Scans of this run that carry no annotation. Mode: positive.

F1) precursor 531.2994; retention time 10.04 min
104.0213		7
171.1028		7
196.0738		9
196.1138		15
220.1113		11
235.1324		28
244.1075		6
250.1580		92
251.1611		17
252.1760		100
253.1776		6
266.1540		7
361.1710		6
374.1782		6
388.1771		7
389.2003		9
400.1969		6
443.2493		10
444.2567		11
445.2641		25
457.2623		9
531.2964		42

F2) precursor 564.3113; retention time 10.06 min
169.0280		8
182.0962		14
183.0421		8
183.1012		10
184.1102		18
195.1054		14
241.0488		11
245.0824		18
257.0788		11
271.0966		26
287.1282		13
288.1332		11
293.9857		9
297.0699		9
297.1072		24
313.1425		81
314.1452		9
361.1819		10
454.2397		10
497.9582		8
562.2404		11
564.3116		100

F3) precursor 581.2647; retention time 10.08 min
145.0284		9
235.1337		17
245.0837		16
250.1558		32
251.1647		10
258.0781		65
270.0718		13
276.9760		10
286.0734		100
288.0842		12
301.2127		21
310.1118		13
313.1463		48
338.0909		17
505.1683		13
520.2698		11
535.1509		21
535.2204		60
536.2269		17
537.7105		10
564.3209		12
581.2643		96

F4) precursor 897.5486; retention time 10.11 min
250.1546		3
393.8009		2
403.2818		100
404.2876		20
405.2874		3
512.2941		2
517.2570		46
518.2568		17
519.2634		3

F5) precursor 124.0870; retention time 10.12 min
115.9644		3
124.0872		100

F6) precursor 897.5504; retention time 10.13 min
148.9780		3
159.1155		3
172.9852		3
250.1572		7
251.1684		4
313.1454		3
403.2247		6
403.2816		100
404.2897		13
405.2888		7
415.1960		4
415.2160		4
420.2657		3
504.0920		3
514.2349		5
516.2625		4
517.2542		39
517.3334		3
518.2570		24
518.3177		6
519.2624		5
656.7709		5

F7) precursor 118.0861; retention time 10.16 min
76.9325		13
118.0864		100

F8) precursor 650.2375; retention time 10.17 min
181.0892		8
182.0987		12
184.1111		6
196.1125		17
197.1124		5
236.1411		7
257.0796		8
266.1161		7
266.1543		14
267.1565		7
284.1663		17
310.1086		30
311.1079		18
324.0872		5
337.9720		5
338.1025		60
339.0990		10
340.1164		12
618.4114		9
639.5258		6
648.0781		6
650.2424		100

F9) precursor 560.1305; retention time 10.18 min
224.0598		6
225.0618		6
226.0435		6
227.0339		6
229.0417		4
270.9802		4
285.0179		5
298.0802		4
300.0634		5
301.0465		5
302.0608		8
356.0734		3
357.0790		7
358.0611		5
372.0997		4
373.0969		3
374.1130		5
375.0931		9
381.4489		3
487.1658		4
558.2749		3
560.1323		100

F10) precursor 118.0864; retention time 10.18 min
76.9310		6
118.0864		100

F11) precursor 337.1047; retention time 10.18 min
161.0635		8
166.1257		4
181.0878		5
215.1148		9
233.1583		6
259.9512		10
266.1625		10
291.2451		9
317.8974		9
331.2117		5
335.1120		7
335.1462		7
335.2695		7
337.1046		100

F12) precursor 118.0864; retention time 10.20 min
76.9277		4
118.0859		100

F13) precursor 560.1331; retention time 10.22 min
223.0651		6
224.0625		5
225.0538		5
226.0566		4
227.0407		5
228.0477		1
287.0097		5
288.0098		3
299.0669		2
300.0703		2
301.0601		4
302.0655		3
356.0701		2
357.0668		3
358.0672		2
359.0775		2
372.0949		3
373.0988		10
374.0980		8
375.0971		5
376.0995		1
560.1334		100

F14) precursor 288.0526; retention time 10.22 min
88.0766		9
89.0792		7
113.1353		8
160.1100		9
175.0376		6
184.0403		11
187.9708		7
194.8624		7
214.1293		5
216.8926		6
225.0442		28
240.8677		6
243.0667		11
273.0627		6
275.0044		5
280.0314		14
281.0002		9
281.0288		10
282.0339		10
286.1088		15
286.3029		25
288.0525		100

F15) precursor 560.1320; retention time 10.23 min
223.0638		4
224.0654		6
225.0476		5
225.0627		5
226.0440		5
226.0736		2
227.0428		4
228.0477		3
287.0056		3
300.0663		4
301.0604		7
302.0585		5
356.0783		2
357.0699		4
358.0674		6
359.0689		3
372.1040		10
373.1005		8
374.1016		16
375.0976		4
557.4509		2
560.1331		100

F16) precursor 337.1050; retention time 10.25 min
125.1231		6
154.0904		4
224.1120		5
231.8756		6
251.8973		10
255.0874		5
259.8667		8
292.0241		5
295.3298		4
308.9124		5
309.8996		9
319.2594		10
323.1781		9
337.1039		100

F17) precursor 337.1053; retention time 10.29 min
82.0786		9
123.9705		11
160.9749		10
171.0337		6
172.1164		13
184.8665		11
198.9388		5
203.8830		5
208.0231		11
210.8608		6
212.1987		10
242.9233		9
291.1695		6
291.2665		12
309.9016		8
332.7789		5
334.9415		8
335.1492		10
337.1042		100

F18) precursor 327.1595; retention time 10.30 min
90.9761		6
99.1208		8
129.0743		7
158.9630		6
185.0560		6
222.8716		7
228.8934		6
233.8941		9
239.0724		29
240.0802		11
241.0856		7
259.0914		14
260.1102		6
264.8601		7
271.0663		11
271.0963		54
272.1024		6
279.9119		8
285.1096		18
297.1112		13
325.1250		6
327.1558		100

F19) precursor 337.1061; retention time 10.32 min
97.0995		6
143.9859		7
149.1371		6
162.0958		5
171.0083		6
175.1500		6
188.0147		6
188.9584		12
196.0987		10
210.0492		6
221.1348		9
228.0843		5
235.9644		5
238.9156		8
302.1670		7
308.3585		6
310.8420		6
322.3158		3
337.1038		100

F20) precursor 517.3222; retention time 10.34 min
119.0845		3
151.1090		3
153.0813		4
186.0045		3
206.0967		3
217.0222		3
220.1148		12
221.1150		4
233.1343		3
234.1306		15
235.1391		16
245.9850		3
250.1598		100
251.1635		22
260.1404		5
387.0927		4
401.9622		4
427.2151		4
432.2333		3
488.4732		6
515.3140		11
517.3199		4

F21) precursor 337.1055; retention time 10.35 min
80.0549		12
85.0982		10
99.1154		7
115.0532		9
115.1119		8
129.0710		8
139.0823		11
153.0899		7
179.1437		12
184.9862		14
197.1136		16
203.1792		10
207.1451		12
209.1991		12
221.1477		10
291.2747		9
294.9757		13
295.2224		7
316.8503		8
319.2646		8
321.3071		9
337.1024		100

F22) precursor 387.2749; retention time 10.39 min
85.1028		18
141.1485		20
166.9852		18
167.1653		16
169.0550		17
181.0567		18
190.9885		30
194.9914		20
223.1042		24
241.0179		21
249.2705		19
254.1208		16
254.1491		50
255.1197		19
267.2694		82
341.3033		36
342.2029		22
342.3095		19
344.1995		18
367.2817		17
374.2179		26
387.2777		100

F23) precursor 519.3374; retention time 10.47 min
159.1210		3
171.9530		5
181.0895		21
184.1157		4
188.0662		3
194.0953		3
196.1135		12
197.1149		4
251.2357		5
252.1736		100
253.1382		5
253.1816		14
254.1915		3
259.1004		6
266.1474		6
313.1540		4
364.2686		3
417.2328		3
429.2540		4
480.1582		3
490.7625		3
519.3300		10

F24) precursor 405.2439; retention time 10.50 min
93.0683		2
131.0827		1
154.0783		2
185.0606		2
199.0747		2
200.0812		2
214.0602		2
227.0736		4
243.1015		38
244.1047		7
259.1946		1
268.1062		2
282.1187		3
283.1331		2
296.1477		2
305.8455		2
307.1343		2
319.1747		2
373.2202		2
403.0809		2
403.1890		3
405.2423		100

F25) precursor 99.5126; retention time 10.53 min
78.9257		14
88.0047		47
97.0087		100

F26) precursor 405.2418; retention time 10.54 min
140.0700		2
172.0957		2
177.0501		2
185.8807		1
187.1450		1
199.0734		2
211.0735		3
216.9954		1
222.8815		1
227.0700		5
243.1022		36
244.0688		1
244.1033		6
255.1069		2
343.1700		2
357.1836		2
365.6572		1
373.2117		4
383.7785		2
394.2065		2
400.1892		1
405.2425		100

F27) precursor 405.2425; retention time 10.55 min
119.9546		6
133.0929		6
147.0566		7
159.1139		8
161.1340		6
175.1054		7
186.0700		6
198.0936		6
203.0749		6
211.0814		6
243.1047		22
244.0734		8
244.1075		14
245.0736		8
252.1710		6
281.9928		8
309.0649		6
319.0937		8
357.1936		6
367.1905		8
385.1761		7
405.2464		100

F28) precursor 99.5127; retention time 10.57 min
79.0005		66
87.0038		29
88.0018		40
96.0116		60
96.9392		35
97.0087		100
97.0694		47

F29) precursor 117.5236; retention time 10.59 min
94.9430		100
112.9525		35

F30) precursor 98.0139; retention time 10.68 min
85.9979		63
87.0005		47
98.0103		100

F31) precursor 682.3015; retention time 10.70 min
141.9641		3
271.0927		4
287.0732		3
293.1651		3
297.1004		3
300.0885		6
301.0911		6
302.1012		14
303.1055		5
313.1409		2
315.1527		3
328.1166		3
338.0932		3
339.1576		4
368.1477		8
369.1580		3
381.2063		4
580.2094		3
584.8338		3
598.1909		4
613.2392		4
682.3026		100

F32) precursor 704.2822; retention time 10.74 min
135.1170		12
159.1151		9
222.1257		9
252.1732		7
313.1486		9
324.0859		41
324.8092		10
338.1039		9
366.1178		7
381.7707		10
382.1844		8
392.7771		8
403.1875		100
404.1918		36
447.0831		7
471.0064		7
575.5020		10
578.5080		9
597.0149		9
641.4228		8
683.3381		8
704.2773		45

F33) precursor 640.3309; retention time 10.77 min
81.0757		7
121.0286		13
150.0529		13
161.1332		4
166.0511		49
175.0382		8
196.1105		14
198.1253		4
203.0668		26
234.1147		7
238.1586		10
252.1448		4
266.1544		13
328.1908		14
396.2515		46
397.2600		22
506.8319		4
569.2270		5
590.1719		4
601.6683		5
638.2509		5
640.3270		100

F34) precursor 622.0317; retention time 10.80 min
127.0033		9
140.0646		8
162.1323		8
203.0159		15
205.9875		13
250.1694		11
269.9364		12
277.9302		11
285.1222		10
307.9463		10
310.1125		9
314.9629		10
382.1982		9
398.2177		10
484.1733		11
485.1590		9
539.1689		14
540.0140		13
579.3356		11
619.3914		11
620.3586		12
622.0225		100

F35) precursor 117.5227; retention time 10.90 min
75.9334		54
76.9237		85
76.9346		100
94.0373		41
94.9484		79
115.9627		41

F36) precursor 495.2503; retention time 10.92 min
135.0914		3
135.1224		3
146.1032		3
226.9428		2
287.2763		2
302.7747		3
331.1489		3
335.0481		2
335.1277		26
336.1251		10
337.1069		3
339.9553		2
346.7797		1
387.2493		2
395.3849		2
407.6956		2
426.2074		3
436.7288		2
455.1100		2
484.8547		3
492.2942		2
495.2537		100

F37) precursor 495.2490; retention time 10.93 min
98.1016		2
139.1466		3
148.0518		2
165.0893		2
171.0388		3
184.8891		2
200.8923		2
284.8181		4
335.1237		44
336.1301		20
347.0917		2
369.7024		3
404.6933		2
411.2736		2
435.3095		2
440.7230		3
448.7346		3
451.7067		2
475.4133		3
477.0414		2
493.5500		2
495.2517		100

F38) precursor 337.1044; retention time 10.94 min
83.0868		6
115.9645		5
135.0126		11
195.1383		10
196.1149		8
209.9365		6
210.8996		8
256.1039		11
311.9019		7
319.2829		5
337.1040		100

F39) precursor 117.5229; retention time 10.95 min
75.9471		50
94.9442		100
103.9571		69

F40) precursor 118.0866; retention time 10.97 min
76.9332		5
118.0870		100

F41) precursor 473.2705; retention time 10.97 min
139.0749		13
155.0208		14
170.0618		10
175.0734		11
198.0976		13
216.1349		11
217.0446		15
230.9967		12
233.0720		11
257.0838		11
268.0741		15
269.0941		14
304.0164		11
310.0701		15
313.1469		85
314.1476		19
364.7741		19
373.2015		19
417.2112		35
426.7576		12
471.2530		21
473.2726		100

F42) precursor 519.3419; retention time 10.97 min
130.9997		5
138.1161		6
167.0731		5
176.0511		5
180.0809		11
181.0863		7
184.1169		8
196.1102		28
201.1119		6
211.1293		6
223.1023		5
237.1482		7
252.1754		100
253.1770		44
257.1629		10
265.0739		6
267.1586		7
302.9669		5
315.1544		6
325.1645		6
447.2926		10
498.1225		5

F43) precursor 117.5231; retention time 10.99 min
85.0057		76
94.9466		59
97.0155		97
112.9516		100

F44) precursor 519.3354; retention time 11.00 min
139.1133		5
168.0790		7
173.0579		5
177.0450		6
180.0865		9
183.1012		6
196.1123		19
197.1181		5
207.8877		6
252.1762		100
253.1802		19
262.1534		6
289.1137		7
294.9264		6
308.1099		5
322.8793		6
368.9881		6
381.8250		6
400.0471		5
448.2804		6
509.2072		6
517.3000		9

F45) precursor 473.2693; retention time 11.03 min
119.0495		3
161.1307		3
168.9918		3
173.0582		4
183.0766		3
203.0329		4
215.0728		4
229.0589		3
229.0903		5
243.1057		3
245.0784		6
257.0810		10
258.0988		3
259.0980		16
264.7868		3
271.0964		13
284.8758		2
313.1444		100
314.1470		28
315.1366		5
417.1993		9
473.2665		44

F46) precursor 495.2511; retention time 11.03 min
115.9632		3
178.9548		3
203.1728		2
217.0480		2
284.1569		2
333.6548		3
335.0518		3
335.1276		28
336.1256		4
340.1431		3
351.1387		3
353.1354		2
356.7325		3
396.4294		3
423.9568		3
435.3229		2
449.2614		5
475.9575		3
478.5036		3
478.7436		2
492.3418		3
495.2493		100

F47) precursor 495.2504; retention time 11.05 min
85.1021		4
90.9735		4
147.0521		4
201.9909		3
215.2327		4
251.0641		4
256.9555		5
266.9551		3
272.0161		3
285.0410		5
298.1610		3
299.2911		3
335.1243		62
336.1295		21
353.1398		4
371.7730		3
377.1613		3
430.7623		4
451.2655		4
484.1846		4
493.3538		4
495.2475		100

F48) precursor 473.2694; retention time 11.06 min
161.1346		7
185.0668		6
201.0503		6
203.0226		7
208.0122		7
215.0339		6
216.0754		7
217.0476		6
228.1980		6
230.0877		6
257.0522		6
257.0808		17
260.0985		6
271.1000		18
284.1120		5
299.1343		6
313.1429		100
314.1441		13
417.2011		8
471.2479		28
471.4281		6
473.2646		52

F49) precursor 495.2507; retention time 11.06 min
166.9769		5
284.8066		5
302.1480		9
324.1265		6
335.1228		66
336.1312		32
337.1093		4
340.1161		4
345.3587		5
348.2299		5
376.1575		5
391.2620		7
414.9227		4
424.0051		8
431.0680		5
431.0984		6
469.8242		6
470.7227		5
473.0051		6
483.2448		6
493.2303		4
495.2500		100

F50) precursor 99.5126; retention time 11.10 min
88.0054		43
90.0836		8
92.9463		8
97.0086		100
97.1300		11
98.0085		13

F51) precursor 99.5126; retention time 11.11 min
88.0070		26
97.0098		100
97.0800		39
98.0057		68

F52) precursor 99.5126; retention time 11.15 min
88.0039		16
97.0049		34
97.5066		20
99.5151		100

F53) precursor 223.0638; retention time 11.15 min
138.1049		9
149.0127		7
154.0907		8
155.9826		22
164.9892		12
177.9378		14
179.0836		11
185.8836		11
191.9992		8
196.9739		11
198.0203		7
200.9728		29
201.9802		11
207.0322		19
207.1256		10
209.0128		36
212.9550		10
223.0640		100

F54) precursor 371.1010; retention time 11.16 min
91.0591		7
92.0573		8
148.0683		6
162.9010		6
167.0538		7
223.0104		9
245.1978		6
268.9802		23
281.0576		6
283.0314		8
285.0068		50
299.0641		16
336.0835		6
337.2849		7
338.2244		8
340.1808		9
352.3641		11
355.0079		12
355.0697		100
356.0707		29
357.0743		15
364.1938		10

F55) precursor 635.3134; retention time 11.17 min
194.0971		11
250.1577		10
252.1754		15
267.0541		5
310.0724		5
310.1085		48
311.1109		8
323.0801		4
338.1026		72
339.1058		17
340.1170		11
390.1351		9
505.2161		6
521.2086		4
587.2571		17
588.2554		10
589.2694		67
590.2745		28
633.0888		4
633.1509		100
633.2949		49
635.3107		73

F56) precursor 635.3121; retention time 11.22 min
194.0973		5
196.1123		4
250.1602		3
251.1691		3
252.1744		27
253.1781		4
280.0593		3
284.0591		3
310.0727		5
310.1079		34
311.1100		7
338.1024		71
339.1049		16
340.1153		8
390.1341		3
549.2377		3
587.2548		4
589.2693		62
590.2710		29
591.2770		3
633.3018		4
635.3117		100

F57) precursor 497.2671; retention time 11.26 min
157.8464		1
178.0881		2
180.0913		1
210.1326		2
220.1144		2
232.0880		2
234.1304		4
235.1329		1
249.9115		1
250.1582		30
251.0843		3
251.1654		6
261.1495		1
288.0804		1
302.9839		2
325.1393		2
335.1295		2
463.7874		1
494.5748		2
494.6695		2
495.2542		3
497.2669		100

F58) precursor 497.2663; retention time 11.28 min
167.0714		5
182.0974		6
195.1089		7
201.1641		9
206.0987		10
208.1161		7
219.1043		6
220.1159		12
223.1110		6
234.1279		10
235.1365		30
250.1575		93
251.1633		17
342.0343		6
361.1722		6
400.7108		6
415.2224		7
443.2522		6
453.7650		6
454.7331		9
494.5560		11
497.2690		100

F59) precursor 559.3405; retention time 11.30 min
119.0568		14
163.1067		10
203.0319		27
220.1355		9
267.0951		12
269.1077		9
279.0959		30
305.1130		17
317.1230		25
318.1030		12
319.1367		13
326.0870		12
335.1238		19
339.1602		10
345.1492		9
352.7040		10
352.7944		12
359.1594		15
398.2104		13
452.8873		12
541.3257		100
542.3315		20

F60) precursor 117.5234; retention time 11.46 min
75.9458		21
76.9331		100
94.9461		17
98.9615		35
111.9534		40
115.9610		28

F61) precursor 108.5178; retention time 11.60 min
86.5073		21
88.5043		15
98.0156		32
99.5162		18
108.5182		100

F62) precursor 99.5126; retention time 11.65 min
88.0064		15
92.9470		12
97.0097		100
98.0099		18

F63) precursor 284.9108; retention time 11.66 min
102.0875		27
116.9733		20
117.9580		16
168.0772		16
175.0363		16
203.8832		21
210.8758		27
211.8824		17
222.8667		17
228.8949		32
229.0897		21
230.8636		22
230.8886		35
233.8997		32
240.8704		18
243.8854		38
251.9175		25
261.8940		100
263.8842		37
266.2828		26
271.9072		18
279.8990		37

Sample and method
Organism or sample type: Citrus sinensis
Acquired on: maXis 4G
Preparation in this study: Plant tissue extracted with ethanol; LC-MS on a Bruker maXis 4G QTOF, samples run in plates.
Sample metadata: strain: Hamlin; genotype: rootstock: Swingle; hlb disease rating: 1; health: Survivor; material: Roots
Data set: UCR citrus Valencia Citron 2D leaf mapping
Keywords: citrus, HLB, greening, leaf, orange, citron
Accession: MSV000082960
